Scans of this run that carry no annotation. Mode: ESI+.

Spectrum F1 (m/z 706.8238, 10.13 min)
99.0796=9.5
117.0916=11.4
175.1298=13.6
186.1232=9.7
233.1752=8.7
299.0636=9.4
313.2013=7.4
357.0681=7.8
359.0246=8.1
389.2485=12.2
409.2655=17.3
438.2867=17.8
438.7916=9.0
447.2977=16.9
467.3056=19.2
467.8126=10.7
468.3219=7.5
496.3312=7.4
496.8372=7.1
505.3379=17.3
525.3497=8.8
525.8516=8.7
554.3766=8.4
563.3779=12.4
564.3787=7.4
621.4238=10.9
679.4638=12.8
706.8207=100.0

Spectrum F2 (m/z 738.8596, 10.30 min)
87.0443=51.0
115.0740=59.9
117.0909=91.5
137.1061=46.6
157.1246=58.8
175.1330=100.0
215.1504=29.6
373.2366=31.6
380.2451=32.3
402.2582=41.8
431.2806=40.8
438.2978=52.7
447.2900=42.5
460.2862=34.0
467.3053=29.3
467.8087=37.1
489.3256=44.9
491.3155=63.9
519.3347=29.3
547.3697=39.4
547.8803=32.3
563.3780=71.1
612.4199=40.5
621.4166=50.0
665.4445=36.1
723.4846=29.3
735.4845=40.1
736.4903=55.4

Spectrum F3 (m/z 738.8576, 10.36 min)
108.0870=61.5
117.0915=100.0
157.1209=46.3
175.1322=97.5
186.1195=35.3
233.1737=51.6
380.2474=33.2
389.2533=62.9
431.2821=47.3
433.2738=66.0
438.2834=35.0
438.7860=37.5
460.8004=33.6
467.3095=35.3
489.3213=41.7
489.8256=40.6
491.3206=45.6
496.8305=48.0
505.3337=49.1
518.3526=58.6
549.3560=39.9
563.3757=71.7
576.3854=50.5
607.4022=48.4
679.4518=40.6
723.4923=66.8
735.4914=39.6
736.4916=59.0

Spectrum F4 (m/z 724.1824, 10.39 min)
87.0450=61.2
99.0791=59.4
115.0734=43.3
117.0905=100.0
157.1201=75.0
175.1320=49.6
186.1241=45.9
190.9018=32.4
233.1738=74.4
380.2385=36.9
380.7426=29.5
389.2497=59.1
409.2643=35.4
438.2894=36.9
447.2908=97.4
448.2904=27.4
467.3120=44.1
496.3307=70.7
503.3230=31.7
505.3342=50.9
525.3533=42.7
554.3632=28.2
561.3575=34.3
563.3745=50.4
621.4186=81.8
622.4176=29.0
679.4616=52.8
721.1710=28.8

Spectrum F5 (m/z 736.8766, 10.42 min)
117.0892=80.6
157.1038=47.5
175.1327=66.2
186.1232=49.0
351.2275=39.2
373.2411=36.1
389.2507=73.4
409.2659=39.9
431.2729=72.3
433.2771=59.3
438.2863=92.8
447.2946=100.0
460.3060=87.8
460.8042=43.3
467.3103=63.5
489.3415=43.3
489.8233=54.4
491.3231=39.2
496.3310=37.3
496.8283=43.7
505.3381=63.5
518.8418=38.0
525.3479=53.2
563.3777=52.5
607.4028=62.7
665.4423=76.4
679.4539=65.0
723.4893=43.7

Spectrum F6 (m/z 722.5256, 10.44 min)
87.0448=42.7
108.0844=42.9
117.0904=100.0
157.1204=27.2
175.1325=89.1
186.1213=40.1
233.1716=30.6
313.1999=59.5
351.2273=28.2
380.2436=47.8
389.2487=50.8
408.2561=25.2
409.2668=85.9
438.2849=48.8
447.2927=67.3
448.2974=36.1
467.3095=46.0
467.8111=43.6
468.3129=28.6
487.3228=27.0
496.3322=40.7
496.8287=35.5
505.3352=66.9
525.3494=41.5
554.3696=25.4
563.3755=38.9
621.4169=56.6
679.4607=72.8

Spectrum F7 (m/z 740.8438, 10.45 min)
117.0914=10.1
157.1173=9.3
175.1333=16.3
179.1147=7.0
186.1241=8.7
233.1734=12.5
313.1947=9.0
389.2544=11.6
393.2562=9.2
402.2580=7.2
431.7824=9.6
438.2875=8.5
438.7873=7.8
447.2946=12.2
467.3085=11.4
487.3247=7.3
489.3235=7.6
489.8263=8.6
525.3493=7.3
554.3768=8.5
621.4182=6.5
622.4261=7.8
679.4628=14.1
680.4598=8.8
723.4823=11.3
737.5100=20.6
738.5150=14.4
740.8392=100.0

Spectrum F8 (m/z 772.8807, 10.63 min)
87.0453=66.1
99.0792=92.5
117.0917=99.4
157.1223=100.0
175.1336=67.2
186.1229=58.1
223.0597=68.9
233.1734=95.4
299.0627=75.9
331.1887=50.6
355.0641=54.0
361.2173=73.6
389.2540=64.9
402.2542=68.4
424.2766=50.6
447.2948=87.9
453.2911=59.8
467.3111=63.2
477.3008=57.5
505.3243=44.8
511.3347=59.8
525.3597=43.7
554.3814=48.9
621.4245=51.2
651.4311=54.6
679.4601=82.2
726.1796=44.3
737.5053=52.9

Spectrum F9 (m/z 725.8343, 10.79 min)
117.0896=6.5
157.1067=3.0
157.1209=3.8
175.1337=5.4
186.1266=4.3
233.1749=4.8
351.2257=4.6
380.2445=4.8
389.2490=9.7
409.2643=8.2
409.7733=5.1
438.2887=9.6
438.7941=5.7
447.2929=8.2
467.3108=12.1
467.8113=6.3
496.3277=4.6
496.8341=6.0
505.3374=7.7
525.3497=6.9
525.8502=2.9
554.3742=5.5
554.8744=4.5
563.3775=7.5
621.4204=7.6
679.4595=6.0
680.4683=4.5
725.8337=100.0

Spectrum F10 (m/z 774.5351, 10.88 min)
99.0804=9.5
108.0844=7.6
117.0915=5.9
335.2169=6.4
355.0642=5.2
357.0710=6.3
373.2329=5.4
389.2508=5.5
395.7404=5.6
431.2806=5.4
447.2894=5.6
460.3013=5.7
467.3147=6.3
482.3238=6.1
496.3313=9.1
496.8302=5.5
505.3381=9.2
518.3502=5.4
525.3543=5.2
535.3469=5.6
540.3570=6.5
576.3793=5.7
621.4205=7.6
679.4596=9.5
725.5041=6.2
737.4951=5.9
767.5110=5.7
774.5342=100.0

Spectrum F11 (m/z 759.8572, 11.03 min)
117.0902=5.6
150.0957=5.8
157.1213=6.2
175.1330=6.6
186.1191=4.4
190.8999=4.4
380.2458=5.6
402.2569=9.2
409.2634=5.3
431.2866=6.7
433.2775=4.4
438.2897=9.9
447.2925=7.1
460.2925=4.3
467.3072=8.7
496.3269=6.8
505.3390=4.4
525.3431=8.4
525.8513=4.6
547.3622=6.8
549.3706=4.6
563.3754=4.3
621.4127=5.0
665.4379=6.2
679.4585=8.0
723.4938=6.0
737.4955=5.8
759.8552=100.0

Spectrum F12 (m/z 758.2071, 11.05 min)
108.0853=45.8
115.0735=49.8
117.0896=80.1
157.1212=57.7
175.1288=64.7
179.1168=47.8
190.8996=46.3
215.1368=55.2
380.2429=48.3
389.2536=48.8
402.2556=73.1
409.2669=55.7
409.7754=52.7
431.2801=60.2
431.7857=62.2
433.2715=100.0
460.8049=47.8
489.3284=66.7
505.3390=57.7
525.3530=71.1
554.3737=82.6
563.3789=89.6
605.9188=56.7
607.4075=47.3
663.4636=59.2
679.4645=64.2
723.4872=65.2
737.5057=79.1

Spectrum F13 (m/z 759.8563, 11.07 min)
87.0441=7.0
99.0802=6.4
117.0916=10.0
175.1325=6.8
179.1149=4.5
186.1252=7.7
273.1839=5.5
373.7433=4.7
375.2350=5.7
409.2673=8.2
438.7929=4.3
447.2921=8.0
460.3045=6.3
467.3110=8.1
489.3277=6.2
491.3175=4.3
496.3277=9.3
496.8329=5.1
505.3296=7.0
518.3422=4.9
525.3494=4.6
547.3690=6.8
607.4031=5.9
634.4274=4.4
666.4495=5.4
707.1570=4.8
737.5091=5.6
759.8562=100.0

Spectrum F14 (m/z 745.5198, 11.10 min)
87.0450=9.6
99.0799=8.8
117.0897=10.0
175.1322=10.9
186.1241=14.3
313.1978=6.9
331.2150=7.4
380.2471=12.1
389.2528=9.6
409.2689=15.4
409.7689=7.8
438.2859=11.7
438.7898=12.2
447.2892=20.6
467.3087=18.4
467.8050=8.7
496.3346=15.2
496.8291=9.4
505.3327=13.0
525.3515=18.5
525.8464=10.3
554.3751=11.1
621.4180=10.9
622.4182=6.9
679.4579=10.5
680.4678=7.6
737.4987=14.3
745.5178=100.0

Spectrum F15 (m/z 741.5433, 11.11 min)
87.0445=25.2
117.0888=68.4
157.1018=32.9
175.1321=60.9
186.1232=47.7
233.1743=29.5
380.2463=49.3
389.2501=76.4
409.2647=72.2
409.7669=25.2
429.2848=27.1
438.2903=95.4
447.2880=71.9
448.2918=28.5
467.3075=100.0
467.8108=49.5
496.3314=75.1
496.8374=34.7
505.3368=53.9
525.3510=55.9
525.8563=39.5
554.3711=30.1
563.3743=42.7
583.8823=31.5
621.4269=39.5
679.4591=54.5
737.5036=58.1
738.5236=35.1

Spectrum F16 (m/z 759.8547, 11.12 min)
117.0910=6.6
157.1212=6.1
175.1315=4.5
186.1236=5.6
313.1975=4.7
373.2369=4.3
389.2503=6.9
402.2609=7.8
431.2891=6.7
433.2790=5.5
447.2937=4.9
460.2979=5.8
460.8054=4.2
467.8111=4.3
489.3234=4.5
489.8280=5.1
491.3277=4.7
518.3497=5.6
563.3750=7.7
605.4000=5.1
607.4032=4.9
621.4067=4.3
679.4567=6.2
706.8077=6.2
707.1394=9.2
718.2438=4.7
737.4982=4.8
759.8579=100.0

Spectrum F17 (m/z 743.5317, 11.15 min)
87.0445=67.9
99.0812=50.9
117.0895=77.6
175.1330=72.7
186.1234=62.3
273.1874=42.2
313.1991=56.8
351.2233=47.2
371.2395=62.7
380.2459=76.2
389.2483=87.3
409.2679=70.3
438.2874=67.9
447.2927=89.6
467.3086=82.6
467.8062=57.6
496.3344=78.1
496.8296=62.0
505.3348=66.7
525.3535=67.9
525.8531=48.8
554.3676=54.0
563.3761=100.0
583.3881=46.5
621.4194=77.8
679.4602=81.2
737.5018=91.5
738.5052=43.9

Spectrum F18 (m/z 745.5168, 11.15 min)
99.0788=6.8
117.0906=10.0
175.1301=9.3
186.1240=7.1
233.1744=8.5
244.1665=8.5
351.2276=12.1
380.2462=10.8
389.2489=11.1
409.2660=20.1
409.7699=7.2
438.2881=17.7
438.7911=10.5
447.2887=12.4
467.3137=17.6
467.8087=6.3
496.3311=21.6
496.8336=9.9
505.3322=11.8
525.3517=13.8
525.8528=7.7
554.3715=8.1
563.3754=9.7
583.3945=11.8
621.4172=12.6
679.4670=9.5
737.4999=20.0
745.5167=100.0

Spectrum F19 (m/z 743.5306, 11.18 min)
99.0794=47.8
115.0753=29.4
117.0899=94.6
157.1216=30.3
186.1231=43.1
233.1709=29.5
342.2182=29.2
380.2466=43.1
380.7494=33.2
389.2465=55.3
409.2663=81.6
429.2862=30.6
438.2894=100.0
438.7880=42.4
447.2906=65.2
467.3064=57.2
467.8098=50.7
496.3250=57.3
496.8308=43.9
505.3330=56.6
525.3486=55.3
554.3721=34.5
563.3761=38.5
612.4151=47.5
621.4180=35.1
679.4606=64.9
737.5054=59.0
740.5045=27.7

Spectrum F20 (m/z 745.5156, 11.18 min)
87.0434=6.5
117.0890=6.1
157.1053=5.6
157.1200=6.9
175.1329=11.7
215.1476=6.3
371.2433=6.7
380.2462=8.8
389.2492=8.5
409.2695=23.9
409.7662=6.0
438.2897=14.8
438.7889=6.5
447.2896=11.8
467.3073=14.0
467.8064=8.5
496.3275=15.6
505.3354=11.1
525.3506=10.9
525.8532=8.0
554.3696=6.2
563.3737=13.3
612.4029=5.8
621.4203=10.1
679.4622=11.4
737.4979=9.8
738.5103=5.6
745.5147=100.0

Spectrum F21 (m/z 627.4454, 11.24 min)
115.0739=48.2
117.0920=53.4
158.9625=76.5
175.1336=45.8
186.1199=47.4
190.9013=31.9
223.0623=57.4
226.9499=62.2
299.0604=41.8
313.1954=31.9
355.0690=87.3
380.2491=63.3
380.7469=31.9
389.2539=40.2
409.2650=38.3
438.2825=69.3
438.7842=30.3
447.2894=79.7
448.3050=31.1
467.3081=50.6
496.3372=57.8
505.3349=90.4
525.3459=33.1
563.3671=63.3
621.4153=73.3
622.4122=55.0
624.0339=100.0
624.4278=31.5

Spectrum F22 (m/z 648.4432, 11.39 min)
90.9751=4.4
107.9675=9.7
115.0747=6.3
117.0930=5.1
157.1028=4.4
158.9661=6.5
186.1224=5.4
226.9518=4.5
313.1991=4.4
331.2090=5.2
389.2525=5.0
438.2922=7.7
447.2924=9.0
467.3067=4.4
496.3466=7.1
496.8460=5.6
554.3703=5.7
621.4161=6.2
646.9290=4.7
648.4403=100.0

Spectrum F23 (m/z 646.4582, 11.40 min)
87.0434=51.6
107.9663=77.7
117.0895=82.8
158.9624=80.3
175.1310=91.7
389.2581=100.0
409.2647=83.4
438.2825=96.8
447.2917=93.0
448.3004=63.0
467.3091=54.8
505.3307=83.4
563.3761=71.3
643.7614=52.2

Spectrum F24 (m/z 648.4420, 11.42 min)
87.0441=8.3
99.0823=6.2
107.9680=5.0
117.0911=10.6
157.1063=5.3
158.9649=4.4
233.1763=6.4
243.9386=4.7
313.1980=5.7
351.2184=5.4
380.2483=5.7
389.2523=12.1
390.2517=5.6
409.2628=10.9
409.7590=4.7
438.2876=5.6
447.2899=10.0
466.2963=5.5
467.3116=4.3
467.8110=7.7
496.3253=5.8
505.3376=8.6
525.3473=8.4
554.3749=4.7
563.3875=5.2
583.3950=4.9
621.4207=7.2
648.4421=100.0

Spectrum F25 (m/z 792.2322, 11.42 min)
99.0812=25.1
115.0765=25.7
117.0898=51.6
158.9620=29.7
175.1324=29.2
238.8214=29.7
255.1591=26.8
453.3014=22.7
467.3095=24.8
511.8368=23.3
709.4804=24.8
745.1796=51.0
789.5438=54.5
789.8653=100.0
790.1996=64.7
790.5432=22.2

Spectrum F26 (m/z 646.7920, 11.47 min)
90.9764=35.7
99.0827=28.6
115.0747=26.1
117.0912=78.3
157.1220=32.7
158.9602=36.0
186.1259=47.0
313.1927=30.2
331.2097=28.3
342.2210=34.1
371.2372=45.0
380.2461=71.7
389.2503=37.6
409.2689=58.3
409.7691=31.6
438.2867=47.2
438.7817=28.9
447.2939=100.0
467.3097=58.5
496.3276=40.9
496.8281=29.1
505.3346=80.5
525.3536=26.4
525.8498=27.5
563.3810=73.6
621.4185=51.9
622.4206=39.3

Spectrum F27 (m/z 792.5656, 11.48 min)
115.0761=31.0
117.0898=75.0
158.9628=53.4
175.1303=37.7
226.9510=53.0
273.1858=33.2
395.2473=43.7
419.2680=42.2
424.2704=34.0
438.7932=33.2
453.3005=37.3
467.3119=38.8
511.3358=37.7
518.3521=29.1
518.8404=31.0
554.3760=37.3
583.3876=28.4
679.4641=34.0
737.5145=33.2
741.1733=34.3
744.8343=29.9
789.5282=75.7
789.8782=100.0
790.2002=98.1
790.5372=65.3

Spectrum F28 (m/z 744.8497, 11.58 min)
117.0904=11.9
157.1207=5.6
158.9635=4.9
175.1338=7.6
215.1452=6.2
351.2202=6.0
380.2460=13.1
389.2475=11.1
409.2668=12.8
409.7680=5.2
438.2910=13.6
438.7933=11.5
447.2906=15.9
467.3065=12.8
467.8070=5.9
496.3248=14.4
505.3347=11.8
525.3497=13.3
525.8520=5.2
554.3726=6.9
554.8755=5.8
563.3712=7.5
621.4218=7.8
679.4624=11.4
680.4631=5.7
737.5040=9.4
738.5114=7.1
744.8470=100.0

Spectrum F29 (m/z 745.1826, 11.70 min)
99.0780=4.9
117.0908=9.4
157.1039=7.7
157.1251=4.2
175.1307=5.7
313.2002=5.6
351.2245=7.5
380.2494=6.0
389.2495=7.5
409.2720=9.2
410.2640=5.6
429.2830=4.7
438.2870=11.8
447.2927=6.4
467.3103=12.8
467.8069=10.0
496.3248=7.4
505.3334=9.9
525.3478=8.5
525.8475=4.8
554.3723=8.1
554.8777=6.0
563.3765=8.1
621.4140=5.5
679.4619=6.3
737.5043=6.8
743.4954=6.3
745.1822=100.0

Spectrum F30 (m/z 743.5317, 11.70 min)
87.0452=43.8
117.0890=54.0
157.1185=43.8
175.1317=79.4
186.1236=54.0
215.1440=58.1
226.9509=49.1
351.2252=38.8
389.2475=87.5
409.2677=58.1
417.2664=38.4
438.2874=66.1
447.2933=70.1
448.3034=37.1
466.2913=37.9
467.3081=80.4
495.3198=42.0
496.3253=49.6
496.8337=79.0
505.3369=54.0
525.3504=49.6
554.8677=35.7
563.3760=80.8
612.4127=56.7
621.4243=52.7
679.4575=80.8
680.4643=46.4
737.5070=100.0

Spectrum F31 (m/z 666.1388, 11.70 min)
90.9769=18.8
117.0894=13.6
158.9634=34.9
175.1344=19.1
226.9502=100.0
233.1726=11.4
331.2124=16.4
351.2233=14.9
438.2980=19.1
447.2995=18.5
467.3144=19.7
496.3227=11.5
555.3838=10.7
663.4550=13.3

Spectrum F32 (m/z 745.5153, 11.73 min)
117.0911=13.0
175.1331=7.6
243.9406=5.9
313.2012=6.8
351.2275=9.9
389.2493=8.0
409.2613=10.8
438.2872=11.7
439.2915=9.0
447.2992=7.0
467.3083=14.0
496.3309=11.2
505.3504=7.3
525.8555=4.9
554.3675=6.5
554.8721=9.2
563.3685=8.4
612.9150=6.6
621.4279=7.0
679.4663=10.2
739.4968=6.7
743.4988=8.6
743.7376=5.6
745.5125=100.0

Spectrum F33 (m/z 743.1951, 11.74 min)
117.0911=100.0
157.1014=67.7
157.1209=53.7
175.1283=57.7
186.1259=38.8
215.1412=40.3
226.9510=46.8
244.1658=43.3
380.2381=82.1
380.7456=68.7
389.2416=39.3
409.2679=74.6
438.2845=56.2
447.2911=71.1
448.3026=40.8
467.3073=99.0
467.8034=59.7
505.3334=79.1
525.3489=46.3
563.3785=65.7
622.4312=37.8
679.4645=64.2
737.4948=93.6
740.4905=40.3

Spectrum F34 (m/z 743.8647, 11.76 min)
117.0912=100.0
158.9626=38.7
175.1329=65.3
226.9505=39.2
233.1705=41.2
313.1996=42.2
331.2083=38.2
380.2464=41.7
389.2517=54.8
390.2582=48.8
409.2611=45.7
438.2932=61.3
447.2940=57.8
467.3080=44.2
496.3276=65.8
505.3367=43.7
526.8418=51.8
563.3690=40.7
583.3896=42.7
679.4571=54.8
737.5038=65.3

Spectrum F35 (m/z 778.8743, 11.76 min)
117.0917=8.9
177.1212=5.1
226.9512=6.5
233.1741=4.7
299.0587=4.3
344.2138=4.4
355.0698=5.8
380.2444=7.4
389.2498=4.4
402.7592=6.3
409.2679=6.5
431.2841=4.8
438.2855=7.5
447.2918=7.0
460.3000=5.6
467.3102=9.4
467.8063=5.4
491.3148=5.4
496.3412=6.7
518.8530=6.1
525.3550=5.2
554.8704=4.8
563.3718=5.2
621.4221=5.4
625.4298=4.6
665.4525=5.2
775.8541=4.2
778.8713=100.0

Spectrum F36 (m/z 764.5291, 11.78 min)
99.0810=6.7
117.0894=8.7
158.9635=6.8
175.1311=9.0
186.1247=9.0
215.1459=6.7
226.9517=13.2
233.1712=7.9
273.1848=6.0
380.2477=7.7
389.2544=6.4
409.2654=12.0
438.2879=5.9
438.7935=9.5
447.2902=6.9
467.3099=11.6
467.8129=7.0
496.3293=10.2
496.8328=8.5
525.3556=11.8
554.3687=6.4
554.8763=5.3
583.3893=5.8
621.4192=7.9
679.4600=10.9
737.4991=11.5
760.8630=6.5
764.5254=100.0

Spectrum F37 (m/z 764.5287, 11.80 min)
117.0892=7.9
157.1201=4.6
158.9615=7.3
215.1471=5.3
226.9511=16.1
380.2485=6.4
389.2487=7.4
409.2682=15.0
409.7676=8.8
438.2928=8.1
438.7929=6.3
447.2941=10.7
467.3093=9.6
467.8103=5.7
496.3300=12.0
496.8295=8.1
505.3357=7.0
525.3495=9.5
525.8537=4.3
554.3714=8.5
563.3780=7.4
583.8936=5.9
621.4216=4.1
679.4607=5.8
737.5087=7.4
738.5044=4.8
760.8383=6.2
764.5291=100.0

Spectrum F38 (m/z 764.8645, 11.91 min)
99.0811=5.3
117.0912=9.2
175.1325=6.4
186.1240=5.1
226.9497=15.1
380.2441=11.0
389.2447=6.7
409.2701=12.3
409.7691=4.8
438.2880=17.2
438.7918=9.9
447.2917=9.2
467.3124=12.3
467.8057=5.8
496.3298=11.5
496.8307=6.6
497.3423=5.1
525.3489=12.5
525.8560=9.4
554.3763=10.6
554.8807=5.9
563.3801=6.9
583.3997=6.6
621.4200=6.9
622.4304=5.2
679.4609=7.5
737.5060=8.1
764.8623=100.0

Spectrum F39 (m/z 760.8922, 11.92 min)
87.0438=33.2
99.0821=48.6
117.0898=30.9
175.1332=82.3
186.1246=53.7
233.1750=52.5
351.2311=34.6
380.2431=49.1
380.7472=33.0
389.2492=77.2
409.2670=100.0
438.2887=65.0
438.7916=33.0
447.2899=58.1
467.3102=52.5
467.8059=46.3
496.3269=62.2
496.8298=66.8
505.3218=31.8
525.3500=85.3
525.8575=54.4
554.3765=47.7
563.3757=77.4
583.3909=34.3
612.9203=41.9
621.4151=100.0
679.4666=63.6
737.5048=71.2

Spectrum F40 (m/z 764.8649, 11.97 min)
117.0912=13.2
157.1212=6.3
175.1325=6.2
186.1232=7.5
226.9519=11.2
313.1975=7.7
331.2065=5.8
351.2266=7.5
380.2440=10.3
380.7527=5.6
389.2448=7.6
409.2718=9.2
438.2898=11.1
438.7913=10.7
447.2915=12.0
467.3087=14.6
496.3306=16.8
496.8297=11.6
505.3298=8.2
525.3529=14.3
554.3669=9.1
563.3760=6.2
583.3916=6.1
583.8947=5.4
612.4080=6.3
679.4625=6.1
737.5018=7.0
764.8625=100.0

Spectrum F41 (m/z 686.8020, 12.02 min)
87.0449=14.3
90.9766=8.7
107.9659=8.3
158.9618=7.7
175.1306=6.0
215.1433=5.8
226.9514=8.9
409.2619=11.5
438.2882=9.0
448.2997=5.7
496.3295=10.4
505.3370=7.4
563.3763=5.3
684.9617=9.6
685.2114=29.0
686.8005=100.0

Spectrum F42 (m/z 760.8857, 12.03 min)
99.0797=35.1
117.0913=75.6
175.1322=34.3
186.1218=44.4
215.1431=42.3
226.9519=46.8
331.2084=35.9
380.2516=45.2
389.2497=63.5
409.2682=78.0
438.2896=92.4
438.7878=58.3
447.2951=53.6
467.3123=100.0
467.8138=44.0
496.3319=50.9
496.8264=43.7
505.3289=42.7
525.3542=90.4
525.8518=37.8
554.3704=81.9
554.8712=39.2
563.3812=46.2
583.3951=52.4
621.4203=47.9
679.4579=79.7
680.4614=47.8
737.4982=46.4

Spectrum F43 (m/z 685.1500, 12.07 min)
87.0444=56.0
90.9767=48.8
99.0800=43.3
107.9677=32.5
158.9632=86.9
186.1223=30.2
226.9530=61.1
380.2488=37.3
409.2684=58.3
409.7691=54.3
429.2809=31.3
438.2878=73.4
438.8004=33.7
447.2921=100.0
467.3095=60.7
467.8105=31.7
496.3253=42.5
505.3321=59.5
563.3741=41.3
621.4208=38.1
679.4619=52.0
680.4516=31.3

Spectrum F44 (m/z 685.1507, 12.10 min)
87.0456=53.9
117.0906=78.3
157.1030=45.2
158.9623=69.3
175.1329=60.4
186.1198=39.3
215.1447=34.7
226.9490=100.0
243.9418=42.7
291.2140=25.4
313.1987=49.2
351.2277=44.6
389.2502=74.9
409.2614=29.1
438.2890=76.2
447.2910=68.8
467.3143=62.2
467.8156=33.1
496.3323=40.3
505.3320=39.0
525.3557=25.4
554.8788=36.5
563.3659=27.9
621.4159=51.4
679.4497=33.1
682.4654=27.2

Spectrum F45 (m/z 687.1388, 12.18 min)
87.0443=4.5
90.9763=4.4
99.0809=5.9
117.0906=4.3
158.9652=6.9
175.1330=4.2
186.1218=4.2
216.9218=9.7
226.9510=6.9
389.2511=4.5
409.2677=4.4
438.2868=6.4
438.7930=3.9
447.2890=6.7
448.3042=4.0
467.3128=5.7
496.3361=5.3
496.8322=5.8
505.3369=5.6
525.3521=6.3
554.3768=4.5
563.3781=6.2
621.4215=5.6
622.4310=5.9
679.4523=10.8
685.2062=10.5
685.4642=8.1
687.1400=100.0

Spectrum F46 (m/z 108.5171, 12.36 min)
57.9344=58.2
88.0054=98.5
90.9454=28.7
97.0102=95.5
101.9483=100.0
102.9560=35.4
106.0148=29.1

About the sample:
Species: Rattus norvegicus
Mass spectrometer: impact
Preparation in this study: Cecal contents weighed and extracted with added solvent in deep-well plate; C18 reversed-phase UHPLC, Bruker maXis Impact, positive mode LC-MS/MS.
Sample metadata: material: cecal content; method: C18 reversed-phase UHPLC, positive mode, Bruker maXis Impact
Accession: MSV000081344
